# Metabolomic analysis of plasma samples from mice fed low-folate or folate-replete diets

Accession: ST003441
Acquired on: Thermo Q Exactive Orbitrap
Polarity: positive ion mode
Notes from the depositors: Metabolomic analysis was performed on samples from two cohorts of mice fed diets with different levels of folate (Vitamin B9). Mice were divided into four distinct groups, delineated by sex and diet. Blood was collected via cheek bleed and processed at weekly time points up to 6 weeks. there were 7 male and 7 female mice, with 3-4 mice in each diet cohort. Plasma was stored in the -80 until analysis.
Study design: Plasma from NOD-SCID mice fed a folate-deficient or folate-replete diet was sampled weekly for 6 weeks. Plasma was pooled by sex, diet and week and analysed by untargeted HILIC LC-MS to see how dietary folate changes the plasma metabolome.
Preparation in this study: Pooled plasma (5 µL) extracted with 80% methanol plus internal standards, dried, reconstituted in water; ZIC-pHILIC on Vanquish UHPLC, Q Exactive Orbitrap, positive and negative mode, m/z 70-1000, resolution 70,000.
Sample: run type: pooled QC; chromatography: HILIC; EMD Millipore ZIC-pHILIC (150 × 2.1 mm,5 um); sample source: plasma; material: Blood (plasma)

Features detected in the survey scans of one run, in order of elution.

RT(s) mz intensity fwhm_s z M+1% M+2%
11 785.586 5.5e4 12 - - -
12 103.087 3.8e5 10 - - -
12 101.071 2.0e5 5 - - -
12 115.087 8.5e4 12 - - -
12 137.082 7.6e4 12 - - -
12 138.103 7.5e4 7 - - -
17 97.101 5.6e4 27 - - -
18 188.130 5.4e4 28 - - -
19 212.017 8.3e4 8 - - -
20 197.154 6.4e4 28 - - -
20 139.076 5.8e4 12 - - -
23 135.096 1.4e5 38 - - -
31 172.072 1.0e5 8 - - -
31 138.103 6.6e4 25 - - -
31 153.128 6.1e4 54 - - -
32 663.453 6.2e4 54 - - -
34 212.106 2.8e5 34 - - -
42 103.087 5.3e5 8 - - -
42 98.071 2.8e5 6 - - -
42 101.071 1.9e5 6 - - -
42 122.071 1.5e5 8 - - -
42 84.056 1.0e5 22 - - -
43 813.617 6.0e4 11 - - -
45 212.104 2.7e5 35 - - -
45 135.107 1.7e5 39 - - -
46 213.094 2.0e5 19 - - -
47 135.061 8.0e4 7 - - -
47 165.077 6.7e4 45 - - -
51 105.954 9.4e4 86 - - -
51 210.186 5.5e4 35 - - -
53 137.082 1.1e5 13 - - -
53 142.061 6.6e4 19 - - -
53 153.077 6.2e4 8 - - -
53 149.082 6.1e4 7 - - -
53 123.067 6.0e4 7 - - -
53 179.093 5.9e4 8 - - -
54 157.170 6.2e4 54 - - -
54 168.113 6.2e4 81 - - -
58 85.076 2.6e5 5 - - -
58 227.200 5.9e4 59 - - -
